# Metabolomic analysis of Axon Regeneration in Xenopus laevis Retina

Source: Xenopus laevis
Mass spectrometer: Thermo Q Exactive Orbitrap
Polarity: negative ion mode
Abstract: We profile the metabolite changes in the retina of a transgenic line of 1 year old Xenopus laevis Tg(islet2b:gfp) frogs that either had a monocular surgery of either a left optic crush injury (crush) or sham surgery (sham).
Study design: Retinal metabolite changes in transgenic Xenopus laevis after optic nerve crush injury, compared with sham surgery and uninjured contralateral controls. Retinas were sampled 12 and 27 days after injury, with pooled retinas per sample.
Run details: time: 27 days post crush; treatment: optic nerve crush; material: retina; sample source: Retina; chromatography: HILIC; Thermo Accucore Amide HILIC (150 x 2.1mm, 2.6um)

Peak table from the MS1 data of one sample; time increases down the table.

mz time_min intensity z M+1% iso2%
206.921 1.56 1.1e4 - - -
186.863 1.56 1.1e4 - - -
247.892 1.56 1.1e4 - - -
257.768 1.56 8.7e3 - - -
162.939 1.56 8.1e3 - - -
195.806 1.56 7.5e3 - - -
226.909 1.56 7.3e3 - - -
179.883 1.56 7.2e3 - - -
232.858 1.56 6.7e3 - - -
223.911 1.56 6.7e3 - - -
175.980 1.56 6.4e3 - - -
110.975 1.56 6.2e3 - - -
136.909 1.56 6.0e3 - - -
247.833 1.56 5.9e3 - - -
244.897 1.56 5.7e3 - - -
225.897 1.56 5.5e3 - - -
276.868 1.56 5.2e3 - - -
170.883 1.56 5.1e3 - - -
98.906 1.56 4.9e3 - - -
228.821 1.56 4.8e3 - - -
177.844 1.56 4.7e3 - - -
176.836 1.56 4.6e3 - - -
242.887 1.56 4.3e3 - - -
209.919 1.56 4.2e3 - - -
252.916 1.56 3.8e3 - - -
149.912 1.56 3.6e3 - - -
259.878 1.56 3.5e3 - - -
178.833 1.56 3.5e3 - - -
184.902 1.56 3.2e3 - - -
205.923 1.56 2.6e3 - - -
163.872 1.56 2.6e3 - - -
343.820 1.56 2.5e3 - - -
197.802 1.58 9.2e3 - - -
197.814 1.62 2.8e3 - - -
187.863 1.63 6.0e3 - - -
82.971 1.65 3.5e4 - - -
231.943 1.65 4.1e3 - - -
163.928 1.65 3.9e3 - - -
257.819 1.67 4.5e4 - - -
248.960 1.67 4.1e4 - - -
